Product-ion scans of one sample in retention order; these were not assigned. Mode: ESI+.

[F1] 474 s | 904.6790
peakList <- data.frame(mz = c(904.6912, 901.6274, 901.5629, 889.5746, 888.6745, 887.6534, 671.2142, 495.3587, 450.3266, 391.1796, 383.3346, 365.1288, 347.2735, 289.2373, 276.1815, 233.1716, 231.1934, 173.1544, 139.1102, 135.1177, 115.1131, 115.0785),
  h = c(100, 4, 3, 3, 3, 4, 3, 5, 3, 3, 5, 4, 4, 9, 3, 7, 10, 7, 3, 3, 4, 3))

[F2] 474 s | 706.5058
peakList <- data.frame(mz = c(706.5157, 704.5737, 703.5674, 702.5601, 685.5326, 377.3371, 366.1395, 365.1347),
  h = c(100, 2, 7, 3, 2, 1, 3, 26))

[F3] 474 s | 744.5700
peakList <- data.frame(mz = c(742.5451, 742.3820, 741.4924, 729.5512, 728.5604, 727.5529, 410.8901, 357.3337, 337.1019, 297.1834, 293.2074, 292.2311, 289.2344, 265.1621, 233.1767, 227.1274, 199.1224, 173.1547, 163.1104, 133.0849, 115.1126, 115.0742),
  h = c(17, 17, 18, 24, 30, 100, 18, 21, 21, 16, 21, 16, 28, 22, 23, 17, 19, 29, 16, 42, 24, 16))

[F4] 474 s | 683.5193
peakList <- data.frame(mz = c(683.5282, 681.4636, 595.4894, 371.2229, 366.1401, 365.2204, 365.1360, 358.3360, 357.3355, 353.2238, 327.1995, 314.3143, 313.3074, 309.1883, 265.1648, 221.1348, 178.1112, 177.1115, 162.1393, 133.0851, 117.0940, 111.1143),
  h = c(100, 11, 15, 19, 30, 12, 25, 13, 19, 12, 20, 15, 48, 11, 24, 58, 14, 89, 11, 97, 15, 11))

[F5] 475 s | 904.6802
peakList <- data.frame(mz = c(904.6913, 902.6719, 901.5878, 887.6682, 539.4560, 464.8992, 461.3224, 412.9601, 407.2389, 396.3596, 383.3196, 369.2666, 309.1464, 237.1349, 231.1944, 185.1310, 181.1223, 175.1073, 174.1545, 173.1507, 170.0873, 131.0878),
  h = c(100, 11, 7, 4, 4, 4, 5, 4, 3, 3, 4, 6, 4, 3, 7, 4, 4, 3, 7, 6, 4, 4))

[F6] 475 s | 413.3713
peakList <- data.frame(mz = c(413.3772, 411.3614, 411.3121, 397.3717, 396.3684, 395.3667, 231.1753, 219.1739, 215.1750, 213.1674, 188.1486, 187.1471, 175.1459, 173.1301, 171.1203, 159.1144, 147.1156, 145.1002, 143.0823, 133.1017, 131.0841, 129.0679),
  h = c(100, 61, 13, 10, 27, 89, 13, 16, 9, 9, 9, 11, 8, 14, 10, 29, 19, 8, 10, 23, 11, 9))

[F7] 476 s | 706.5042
peakList <- data.frame(mz = c(706.5133, 704.4406, 703.5838, 703.4968, 685.5110, 668.5024, 543.4485, 542.4425, 482.8638, 479.3142, 367.1472, 366.1387, 365.2243, 365.1344, 337.1050, 333.2323, 221.0769, 178.1115, 169.1914, 121.0643, 118.0946, 109.1033),
  h = c(41, 4, 4, 4, 4, 4, 5, 10, 3, 4, 6, 19, 3, 100, 4, 3, 3, 3, 3, 3, 3, 3))

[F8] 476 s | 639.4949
peakList <- data.frame(mz = c(639.5043, 636.4972, 603.4224, 595.4711, 416.2578, 415.2523, 371.2304, 357.3358, 337.1014, 314.3085, 313.3102, 309.1933, 277.1803, 269.2851, 265.1624, 221.1408, 177.1115, 161.1198, 141.1625, 133.0858, 131.0719, 117.0915),
  h = c(100, 13, 14, 18, 20, 34, 16, 27, 12, 17, 34, 17, 12, 19, 33, 34, 96, 12, 14, 56, 13, 12))

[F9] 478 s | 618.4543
peakList <- data.frame(mz = c(618.4615, 616.5093, 615.5120, 598.4877, 597.4904, 221.1329),
  h = c(100, 2, 4, 3, 2, 2))

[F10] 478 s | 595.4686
peakList <- data.frame(mz = c(595.4751, 551.4490, 421.3638, 371.2238, 358.3351, 357.3383, 327.1910, 315.3143, 314.3117, 313.3079, 309.1899, 283.1736, 269.2869, 265.1654, 221.1391, 209.1258, 199.1272, 177.1098, 176.0636, 134.0873, 133.0854, 127.1480),
  h = c(100, 11, 10, 33, 11, 30, 18, 13, 11, 26, 24, 11, 11, 9, 28, 14, 11, 28, 9, 9, 51, 17))

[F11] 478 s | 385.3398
peakList <- data.frame(mz = c(385.3454, 383.3234, 368.3363, 367.3342, 325.2879, 259.2411, 241.1953, 219.1753, 217.1539, 213.1601, 177.1264, 173.1313, 161.1280, 159.1145, 151.1477, 143.0837, 133.1002, 131.0837, 123.1160, 117.0748, 107.0874, 91.0543),
  h = c(100, 8, 27, 70, 8, 9, 10, 8, 8, 9, 10, 13, 10, 35, 12, 9, 8, 9, 9, 9, 10, 8))

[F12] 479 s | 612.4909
peakList <- data.frame(mz = c(597.4803, 596.4798, 595.4764, 473.2902, 401.3559, 372.2242, 371.2270, 358.3385, 357.3321, 327.1989, 313.3091, 309.1859, 295.1863, 277.1825, 269.2854, 265.1662, 226.2563, 221.1411, 177.1108, 133.0850, 109.1012, 105.0689),
  h = c(15, 60, 100, 7, 14, 9, 20, 8, 12, 6, 21, 8, 11, 7, 6, 7, 9, 9, 7, 18, 9, 8))

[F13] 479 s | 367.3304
peakList <- data.frame(mz = c(367.3347, 365.1355, 351.3238, 299.2704, 283.2305, 274.2521, 255.2098, 243.0993, 213.1606, 207.2068, 187.1449, 179.1797, 175.1468, 163.1446, 159.1154, 147.1162, 146.1016, 145.1003, 133.1009, 125.1334, 117.0662, 111.1143),
  h = c(49, 100, 3, 3, 2, 2, 5, 3, 2, 3, 2, 2, 2, 3, 5, 2, 4, 7, 3, 3, 3, 3))

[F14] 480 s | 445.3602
peakList <- data.frame(mz = c(443.3199, 442.3431, 429.3694, 428.3587, 427.3624, 426.3879, 414.3476, 413.3415, 409.3436, 353.3399, 275.2693, 273.1830, 232.1284, 213.1645, 205.1599, 181.0949, 179.1158, 173.0953, 157.1021, 143.0814, 138.1317, 105.0686),
  h = c(33, 20, 40, 29, 69, 25, 22, 100, 38, 19, 29, 25, 24, 19, 21, 19, 22, 50, 37, 33, 22, 23))

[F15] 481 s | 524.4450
peakList <- data.frame(mz = c(524.4510, 509.4299, 508.4279, 507.4252, 357.3352, 313.3089, 284.1783, 283.1746, 221.1374, 177.1116, 133.0858),
  h = c(28, 4, 21, 100, 5, 10, 2, 14, 3, 8, 10))

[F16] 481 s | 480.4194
peakList <- data.frame(mz = c(480.4240, 465.4066, 464.4019, 463.3991, 357.3351, 313.3094, 240.1523, 239.1486, 177.1118, 133.0856),
  h = c(6, 4, 25, 100, 3, 5, 2, 23, 4, 13))

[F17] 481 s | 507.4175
peakList <- data.frame(mz = c(507.4204, 505.3412, 504.3678, 463.3963, 429.3431, 428.3405, 427.3384, 365.1292, 313.3085, 307.2510, 284.1700, 283.1723, 266.1636, 239.1515, 221.1425, 213.1122, 195.1212, 177.1107, 167.0877, 151.1110, 133.0860, 126.1344),
  h = c(16, 6, 6, 10, 6, 18, 100, 4, 8, 5, 4, 25, 4, 6, 4, 7, 6, 15, 4, 4, 13, 4))

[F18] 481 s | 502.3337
peakList <- data.frame(mz = c(500.3803, 499.4028, 482.3482, 458.3763, 429.2376, 422.3776, 407.3584, 406.3593, 405.4794, 405.3555, 299.2983, 239.0891, 209.1200, 195.1203, 193.1196, 178.0981, 175.1389, 155.1085, 143.1036, 121.1014, 107.0652, 99.0798),
  h = c(7, 8, 5, 5, 6, 12, 10, 30, 6, 100, 5, 5, 5, 10, 5, 5, 6, 5, 5, 6, 5, 5))

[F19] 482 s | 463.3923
peakList <- data.frame(mz = c(463.3964, 461.3350, 425.3723, 420.3765, 419.3687, 397.3178, 369.2092, 357.3355, 269.2846, 247.1643, 240.1448, 239.1493, 225.2550, 195.1213, 177.1127, 151.0914, 134.0880, 133.0857, 127.1457, 111.1193, 105.0363, 99.0481),
  h = c(100, 16, 14, 12, 38, 11, 10, 14, 10, 9, 13, 62, 13, 15, 38, 11, 12, 54, 10, 9, 14, 9))

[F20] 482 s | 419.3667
peakList <- data.frame(mz = c(419.3709, 405.3573, 357.3328, 356.1360, 314.3133, 313.3074, 269.2814, 225.2593, 197.1309, 196.1260, 195.1220, 178.1163, 177.1127, 171.1358, 151.0964, 141.1641, 135.0984, 134.0886, 133.0852, 117.0920, 111.1148, 107.0695),
  h = c(87, 4, 3, 3, 3, 7, 3, 3, 3, 24, 100, 6, 25, 6, 4, 8, 3, 6, 44, 5, 4, 12))

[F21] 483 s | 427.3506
peakList <- data.frame(mz = c(427.3544, 425.3421, 412.3402, 407.3589, 373.2505, 331.2592, 286.2564, 271.2399, 245.2209, 223.1657, 217.1933, 206.1983, 205.1951, 189.1624, 169.1050, 163.1467, 161.1333, 143.0846, 135.1185, 133.0995, 122.1077, 109.0983),
  h = c(100, 13, 9, 7, 8, 8, 7, 8, 8, 9, 10, 21, 22, 10, 9, 10, 13, 7, 9, 11, 8, 16))

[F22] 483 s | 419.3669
peakList <- data.frame(mz = c(419.3690, 417.3403, 375.3389, 314.3168, 313.3049, 262.7108, 225.2573, 201.1333, 196.1256, 195.1227, 177.1095, 151.0950, 147.1247, 135.0796, 134.0905, 133.0846, 131.0809, 127.1457, 125.1294, 107.0858, 107.0646, 97.0989),
  h = c(100, 8, 14, 9, 9, 6, 7, 6, 13, 99, 38, 15, 8, 6, 9, 84, 6, 9, 8, 7, 6, 7))

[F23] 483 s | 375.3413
peakList <- data.frame(mz = c(375.3456, 282.1306, 261.1888, 226.2592, 225.2570, 195.1178, 169.1971, 156.1800, 153.1586, 152.1001, 151.0956, 149.0529, 143.0465, 142.1681, 134.0860, 133.0851, 127.1471, 125.1336, 115.9674, 113.1288, 107.0693, 97.1008),
  h = c(14, 5, 5, 4, 6, 5, 5, 5, 5, 9, 100, 4, 4, 5, 5, 46, 7, 5, 4, 5, 8, 5))

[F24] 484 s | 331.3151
peakList <- data.frame(mz = c(313.2638, 280.0274, 278.2005, 269.2833, 225.2645, 207.1009, 187.1436, 181.0099, 155.1740, 155.0565, 150.0634, 149.0590, 142.1657, 141.1592, 117.0769, 113.1395, 112.0236, 107.0683, 106.0412, 105.0709, 105.0344, 89.0601),
  h = c(6, 7, 6, 7, 7, 7, 6, 7, 6, 6, 5, 100, 6, 6, 7, 7, 9, 62, 9, 9, 31, 8))

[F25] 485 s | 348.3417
peakList <- data.frame(mz = c(333.3301, 332.3224, 331.3188, 316.2160, 309.1707, 284.6978, 269.2848, 233.0774, 226.2621, 225.2560, 221.2186, 181.1918, 169.2068, 169.1887, 169.0155, 139.1500, 127.1462, 125.1294, 113.1325, 111.1147, 108.0730, 107.0700),
  h = c(5, 15, 69, 5, 4, 4, 9, 4, 3, 4, 4, 4, 4, 6, 4, 4, 8, 4, 4, 4, 11, 100))

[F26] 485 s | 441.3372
peakList <- data.frame(mz = c(439.3554, 438.3506, 425.3421, 423.3640, 421.3613, 407.4234, 406.3326, 371.1141, 335.2749, 297.2533, 287.1990, 273.0416, 239.1523, 235.2069, 189.1671, 181.1008, 148.0884, 147.0764, 145.0998, 133.0962, 132.0912, 121.0984),
  h = c(100, 47, 26, 47, 31, 26, 41, 32, 31, 30, 26, 28, 25, 25, 26, 25, 29, 30, 25, 41, 29, 41))

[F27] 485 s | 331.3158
peakList <- data.frame(mz = c(331.3122, 329.2085, 329.1724, 305.9072, 298.1986, 295.1963, 271.2115, 269.2962, 247.9150, 204.0394, 165.1223, 155.1788, 150.0616, 149.0594, 143.0275, 119.0817, 113.1268, 113.0760, 109.0720, 108.0735, 107.0706, 105.0322),
  h = c(3, 3, 3, 3, 3, 3, 5, 3, 3, 4, 3, 4, 10, 100, 3, 3, 3, 3, 4, 5, 24, 22))

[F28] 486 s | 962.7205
peakList <- data.frame(mz = c(959.6526, 945.6963, 636.9659, 617.2952, 604.4946, 550.3804, 469.3204, 461.3093, 425.3620, 405.3179, 365.1461, 347.2817, 291.2204, 289.2384, 267.2025, 250.2086, 231.1944, 217.1098, 211.1460, 197.0851, 173.1528, 115.1113),
  h = c(21, 57, 23, 21, 23, 22, 20, 21, 20, 32, 24, 38, 21, 53, 25, 20, 100, 27, 20, 20, 46, 23))

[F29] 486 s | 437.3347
peakList <- data.frame(mz = c(437.3388, 435.3196, 420.3780, 419.3695, 407.3029, 347.7181, 271.1656, 253.1591, 239.1465, 215.1501, 195.1200, 185.1282, 177.1113, 155.1877, 149.0237, 147.1145, 145.0987, 141.1080, 141.0679, 133.1035, 119.0852, 109.1078),
  h = c(100, 4, 4, 9, 3, 3, 3, 3, 4, 4, 4, 3, 3, 3, 3, 5, 4, 3, 3, 4, 4, 3))

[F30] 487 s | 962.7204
peakList <- data.frame(mz = c(962.7328, 960.6655, 946.7126, 945.7045, 879.5870, 824.2289, 716.8912, 691.5099, 667.4230, 638.4020, 573.3062, 437.3477, 347.2802, 302.1806, 289.2365, 237.1440, 231.1944, 174.1545, 173.1532, 161.1383, 117.0898, 115.1118),
  h = c(100, 3, 3, 3, 3, 2, 2, 2, 2, 2, 4, 3, 3, 2, 4, 2, 5, 2, 8, 3, 3, 6))

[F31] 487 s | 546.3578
peakList <- data.frame(mz = c(543.3839, 533.4427, 509.3853, 468.4138, 467.4137, 466.4074, 451.3912, 450.3872, 449.3821, 421.7655, 413.2751, 362.3460, 353.2986, 279.2162, 266.0858, 245.2302, 239.1465, 215.1487, 178.1644, 175.1520, 133.0831, 122.0660),
  h = c(13, 6, 8, 7, 25, 69, 7, 35, 100, 5, 5, 5, 9, 5, 5, 5, 8, 6, 5, 5, 9, 5))

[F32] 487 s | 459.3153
peakList <- data.frame(mz = c(459.3221, 457.3491, 456.3539, 445.3657, 441.3589, 440.3559, 427.3498, 415.3465, 409.3519, 350.2028, 323.7018, 260.1744, 245.1493, 232.2162, 168.1044, 159.0880, 157.1007, 143.1060, 125.0548, 105.0342, 99.0461, 95.0877),
  h = c(100, 14, 8, 6, 6, 7, 12, 8, 6, 7, 6, 6, 6, 7, 6, 6, 7, 6, 7, 6, 7, 11))

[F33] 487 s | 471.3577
peakList <- data.frame(mz = c(429.3405, 386.3109, 351.3869, 341.3084, 301.2862, 277.1500, 251.1876, 239.2366, 234.1744, 187.1028, 183.1157, 181.1276, 179.1104, 178.0848, 177.0860, 155.1011, 147.1150, 131.1082, 121.1005, 117.0903, 109.0638, 95.0780),
  h = c(64, 72, 58, 67, 61, 89, 61, 67, 69, 64, 64, 58, 69, 67, 67, 61, 64, 69, 64, 100, 64, 67))

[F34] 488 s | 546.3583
peakList <- data.frame(mz = c(544.5240, 543.4267, 543.3674, 529.4636, 497.8803, 494.3952, 484.3835, 471.3556, 467.4205, 467.3562, 466.4086, 450.4552, 450.3842, 449.3818, 407.3320, 337.1230, 239.1475, 239.1198, 199.1305, 195.1223, 133.0854, 120.0884),
  h = c(7, 7, 9, 7, 7, 7, 8, 7, 13, 16, 51, 8, 29, 100, 9, 7, 10, 7, 12, 9, 7, 6))

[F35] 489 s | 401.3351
peakList <- data.frame(mz = c(401.3401, 399.3120, 384.3311, 383.3260, 365.3183, 355.3335, 292.2704, 291.2658, 235.2344, 225.1603, 223.1241, 211.1495, 197.1317, 176.1200, 171.1182, 145.0985, 131.0887, 121.1014, 121.0678, 119.0849, 107.0844, 105.0700),
  h = c(100, 2, 2, 4, 2, 3, 3, 13, 2, 2, 1, 1, 3, 2, 1, 2, 1, 1, 2, 2, 3, 2))

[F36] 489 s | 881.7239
peakList <- data.frame(mz = c(879.6267, 680.4032, 587.4590, 587.3482, 540.2827, 451.3275, 443.3721, 442.3706, 441.3712, 419.2773, 312.9366, 287.2358, 285.2314, 283.0363, 251.2695, 199.1334, 173.1475, 149.0990, 147.1126, 141.1151, 107.0837, 97.0617),
  h = c(8, 9, 7, 7, 8, 7, 7, 66, 100, 7, 7, 10, 7, 7, 9, 6, 7, 6, 9, 8, 10, 7))

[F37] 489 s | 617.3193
peakList <- data.frame(mz = c(615.4551, 608.0634, 579.1761, 538.4750, 520.3627, 497.3828, 493.4121, 462.2750, 427.3675, 365.2165, 361.3060, 311.2949, 225.1690, 221.1634, 197.1158, 177.0886, 150.0741, 149.1354, 145.1060, 138.0966, 112.0846, 105.0721),
  h = c(100, 52, 55, 80, 77, 68, 50, 66, 50, 50, 50, 50, 50, 55, 50, 57, 70, 57, 52, 59, 50, 61))

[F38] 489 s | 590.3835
peakList <- data.frame(mz = c(587.4005, 574.4013, 571.4698, 515.3826, 512.4424, 511.4407, 510.4335, 494.4106, 493.4079, 395.3744, 371.7846, 365.1443, 294.2158, 283.1728, 279.2295, 277.1827, 261.1791, 233.2261, 195.1196, 191.1355, 149.0602, 133.0855),
  h = c(11, 6, 9, 7, 14, 50, 100, 27, 75, 6, 7, 7, 7, 12, 6, 7, 7, 7, 7, 7, 6, 7))

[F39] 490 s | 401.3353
peakList <- data.frame(mz = c(401.3392, 399.3645, 399.3063, 384.3314, 383.3312, 365.3207, 291.2654, 285.2248, 277.2828, 261.1824, 213.1660, 203.1827, 177.1231, 159.1182, 159.0705, 158.1116, 137.1325, 130.0790, 119.0840, 105.0687, 95.0838, 91.0505),
  h = c(100, 3, 4, 1, 3, 3, 11, 1, 1, 2, 2, 1, 2, 2, 1, 2, 1, 1, 2, 2, 1, 2))

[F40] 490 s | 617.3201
peakList <- data.frame(mz = c(615.4327, 539.4680, 538.4684, 537.4402, 513.3746, 497.3802, 428.3649, 427.3556, 409.3453, 398.3911, 397.3845, 337.1097, 335.1476, 315.1669, 265.1559, 265.1073, 243.1642, 237.1778, 237.0584, 195.0595, 176.1481, 142.9368),
  h = c(52, 34, 43, 40, 41, 100, 46, 34, 45, 46, 67, 32, 37, 35, 30, 43, 34, 35, 33, 43, 32, 44))

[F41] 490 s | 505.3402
peakList <- data.frame(mz = c(503.3237, 468.3607, 467.3587, 396.2170, 385.2254, 375.3507, 355.7160, 333.3011, 309.2738, 283.2639, 269.1463, 268.0385, 221.1330, 215.1779, 199.1317, 173.1293, 167.0389, 159.0831, 155.0392, 121.1058, 107.0488, 105.0669),
  h = c(100, 68, 71, 76, 71, 74, 74, 65, 91, 62, 68, 65, 76, 74, 100, 68, 88, 62, 71, 71, 65, 62))

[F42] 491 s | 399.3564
peakList <- data.frame(mz = c(399.3612, 397.3232, 383.3539, 382.3609, 381.3509, 255.2129, 199.1465, 177.1654, 177.1284, 173.1327, 163.1097, 161.1308, 160.1229, 159.1169, 157.0993, 145.1007, 143.0822, 137.1349, 121.1015, 107.0834, 105.0689, 95.0838),
  h = c(90, 12, 17, 21, 100, 11, 14, 10, 10, 11, 16, 14, 9, 32, 11, 19, 10, 16, 13, 11, 13, 11))

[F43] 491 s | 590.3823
peakList <- data.frame(mz = c(587.4622, 587.3862, 513.4456, 512.4394, 511.4370, 510.4368, 505.3434, 502.3053, 494.4111, 493.4087, 450.7635, 449.3716, 396.3833, 371.2406, 365.1194, 290.1853, 283.1750, 275.1582, 221.1300, 184.1045, 149.0554, 119.0847),
  h = c(8, 6, 10, 17, 30, 100, 6, 6, 36, 65, 6, 6, 7, 6, 6, 7, 9, 7, 9, 6, 6, 6))

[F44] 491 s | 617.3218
peakList <- data.frame(mz = c(617.3293, 615.5141, 615.4330, 614.4650, 537.3691, 497.3835, 460.3493, 427.3571, 420.9943, 327.2205, 287.1447, 227.1304, 225.1183, 196.1229, 177.1125, 177.0543, 171.0325, 161.1320, 151.0768, 142.9387, 135.0784, 91.0543),
  h = c(100, 7, 8, 6, 6, 10, 6, 12, 5, 5, 7, 8, 5, 6, 5, 6, 5, 6, 7, 10, 6, 6))

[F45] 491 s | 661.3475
peakList <- data.frame(mz = c(661.3554, 659.4680, 650.9656, 582.4581, 582.3940, 581.3986, 557.4019, 542.4070, 541.4050, 507.4053, 497.3661, 467.3716, 439.3860, 421.3474, 309.2804, 265.1000, 243.1178, 239.0896, 232.1496, 221.0709, 142.9372, 133.0881),
  h = c(100, 16, 6, 4, 4, 7, 6, 6, 21, 7, 5, 7, 6, 4, 4, 6, 4, 4, 4, 6, 4, 6))

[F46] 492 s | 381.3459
peakList <- data.frame(mz = c(381.3506, 275.2730, 261.2553, 255.2090, 241.1941, 233.2243, 201.1635, 199.1482, 187.1447, 173.1318, 163.1497, 159.1171, 157.1025, 151.1484, 147.1165, 145.1012, 133.1004, 131.0856, 121.1014, 117.0689, 107.0852, 105.0694),
  h = c(100, 5, 5, 4, 4, 3, 3, 4, 4, 4, 3, 10, 4, 3, 4, 14, 8, 3, 3, 3, 3, 3))

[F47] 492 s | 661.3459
peakList <- data.frame(mz = c(661.3557, 659.4791, 653.9514, 651.9656, 651.4678, 650.9694, 581.4711, 581.3914, 557.3986, 542.4130, 541.4032, 468.3830, 467.3691, 437.3711, 421.3811, 313.2761, 265.1037, 239.0840, 229.1430, 227.1277, 221.0813, 142.9394),
  h = c(100, 6, 3, 3, 3, 4, 5, 5, 4, 6, 20, 3, 5, 3, 4, 4, 4, 7, 4, 3, 3, 6))

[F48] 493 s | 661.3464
peakList <- data.frame(mz = c(661.3553, 659.4709, 582.4937, 582.4069, 581.4553, 581.4001, 557.4027, 543.4130, 542.4081, 541.4058, 537.3766, 497.3800, 467.3642, 407.3009, 405.2980, 361.2687, 266.1102, 265.0992, 239.0872, 195.0598, 177.1130, 142.9375),
  h = c(100, 2, 2, 2, 1, 3, 2, 2, 4, 12, 1, 1, 2, 1, 1, 2, 1, 3, 4, 1, 1, 5))

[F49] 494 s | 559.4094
peakList <- data.frame(mz = c(559.4159, 557.3737, 508.8461, 501.3413, 500.3348, 441.3660, 430.3544, 341.2275, 335.2711, 320.1844, 306.1994, 221.1535, 207.1466, 205.0801, 201.0994, 184.1394, 177.1124, 171.1338, 155.0714, 153.0897, 121.0992, 94.0725),
  h = c(100, 12, 11, 9, 9, 10, 8, 9, 9, 10, 9, 8, 8, 9, 8, 11, 18, 8, 8, 9, 8, 11))

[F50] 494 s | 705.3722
peakList <- data.frame(mz = c(705.3810, 703.4906, 703.4404, 626.5155, 605.4479, 604.4453, 601.4252, 587.4359, 586.4420, 585.4326, 405.2923, 366.1392, 365.1343, 337.0924, 331.1722, 287.1485, 265.1020, 239.0852, 237.0725, 195.0576, 142.9371, 125.0938),
  h = c(100, 3, 2, 2, 7, 5, 2, 3, 4, 25, 3, 6, 33, 2, 3, 2, 3, 3, 2, 2, 4, 2))

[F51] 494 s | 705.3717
peakList <- data.frame(mz = c(705.3815, 703.5018, 625.4876, 606.4520, 605.4482, 604.4440, 603.4432, 587.4368, 586.4348, 585.4336, 483.3641, 366.1388, 365.1347, 313.2777, 284.1220, 283.1123, 265.0993, 249.2148, 239.0858, 195.0595, 163.0721, 142.9392),
  h = c(100, 2, 1, 2, 4, 5, 5, 4, 7, 24, 2, 5, 25, 1, 1, 1, 2, 1, 2, 2, 2, 1))

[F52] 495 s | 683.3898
peakList <- data.frame(mz = c(680.3244, 653.4572, 605.4471, 604.4471, 603.4424, 600.4974, 599.4880, 598.4886, 583.4941, 582.4628, 559.4163, 493.3824, 483.3677, 415.2334, 413.2160, 366.1365, 365.1344, 265.1913, 227.1270, 137.1054, 125.0931),
  h = c(2, 4, 11, 39, 100, 5, 5, 4, 3, 2, 3, 3, 5, 4, 3, 5, 4, 2, 6, 2, 2))

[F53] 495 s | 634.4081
peakList <- data.frame(mz = c(631.4519, 629.4651, 602.4529, 598.4678, 559.4162, 556.4681, 555.4620, 554.4609, 538.4327, 537.4345, 411.3815, 409.3879, 392.4425, 379.2083, 361.2340, 293.1629, 283.2622, 277.1842, 263.2684, 209.1142, 133.0824, 95.0828),
  h = c(10, 8, 5, 5, 56, 13, 46, 100, 8, 20, 5, 5, 5, 5, 7, 5, 6, 5, 5, 5, 7, 6))

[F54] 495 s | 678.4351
peakList <- data.frame(mz = c(675.4965, 661.4714, 645.4681, 603.4422, 600.4895, 599.4921, 598.4886, 582.4626, 581.4588, 371.2344, 367.1428, 366.1396, 365.1347, 357.2021, 353.2174, 338.1109, 337.1053, 310.2798, 283.2705, 253.0342, 174.0984, 133.1030),
  h = c(5, 5, 5, 35, 10, 48, 100, 11, 26, 6, 5, 14, 56, 4, 4, 4, 32, 6, 6, 4, 4, 4))

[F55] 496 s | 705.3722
peakList <- data.frame(mz = c(705.3818, 625.4151, 605.4503, 604.4433, 603.4448, 587.4417, 586.4344, 585.4322, 541.4081, 407.3045, 366.1364, 365.1342, 331.1709, 327.1413, 309.1207, 283.1096, 276.2439, 265.1026, 243.1215, 239.0820, 195.0612, 142.9384),
  h = c(100, 2, 6, 3, 2, 4, 11, 28, 2, 2, 5, 28, 2, 2, 2, 2, 2, 3, 2, 4, 3, 3))

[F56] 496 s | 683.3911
peakList <- data.frame(mz = c(681.4771, 680.5170, 656.7562, 653.4580, 610.4774, 605.4488, 604.4434, 603.4424, 599.4879, 598.4834, 581.4536, 469.3437, 415.2317, 397.2200, 366.1375, 365.1357, 338.1038, 313.2690, 227.1224, 217.1091, 163.1152, 125.0945),
  h = c(3, 4, 4, 6, 4, 17, 41, 100, 10, 5, 3, 4, 9, 8, 8, 10, 6, 4, 4, 3, 3, 4))

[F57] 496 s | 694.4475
peakList <- data.frame(mz = c(694.4560, 692.4816, 692.4232, 691.4942, 691.4507, 680.4804, 679.4760, 456.3987, 421.2929, 400.2326, 382.1135, 379.2479, 369.2585, 337.1082, 315.1277, 302.7059, 248.1309, 227.1249, 135.0783, 125.0943, 115.0741, 101.0965),
  h = c(100, 14, 12, 16, 11, 10, 13, 9, 9, 13, 12, 12, 9, 13, 9, 9, 9, 17, 9, 9, 10, 9))

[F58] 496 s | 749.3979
peakList <- data.frame(mz = c(747.6572, 747.4688, 746.6570, 743.0551, 649.4749, 648.4757, 630.4620, 629.4600, 453.3288, 405.3237, 381.2952, 365.1328, 317.0223, 309.1263, 298.7322, 287.1447, 265.0997, 239.0847, 231.1932, 195.0619, 173.1531, 117.0897),
  h = c(10, 8, 6, 9, 21, 26, 27, 100, 6, 6, 7, 11, 7, 12, 7, 8, 9, 11, 14, 8, 19, 11))

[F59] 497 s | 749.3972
peakList <- data.frame(mz = c(747.4544, 669.5058, 650.4735, 649.4752, 648.4751, 647.4669, 631.4657, 630.4598, 629.4564, 585.4303, 365.1403, 298.7375, 269.7187, 265.1078, 243.1744, 239.0851, 233.1723, 231.1908, 214.1543, 173.1532, 117.0879, 115.1121),
  h = c(11, 13, 10, 22, 30, 11, 13, 38, 100, 14, 11, 11, 13, 12, 11, 10, 12, 11, 16, 23, 14, 10))

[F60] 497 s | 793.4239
peakList <- data.frame(mz = c(793.4337, 791.5704, 693.5040, 692.5817, 692.5009, 691.4950, 689.4814, 674.4886, 673.4859, 449.3147, 413.3395, 395.2991, 371.1636, 366.1428, 365.1379, 353.1592, 331.1809, 283.2569, 244.1571, 211.1459, 207.1723, 109.1003),
  h = c(100, 7, 12, 3, 14, 3, 3, 13, 32, 5, 3, 3, 3, 4, 13, 3, 3, 4, 3, 3, 3, 3))

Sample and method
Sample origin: Homo sapiens
Instrument: maXis
Material: skin swab
Data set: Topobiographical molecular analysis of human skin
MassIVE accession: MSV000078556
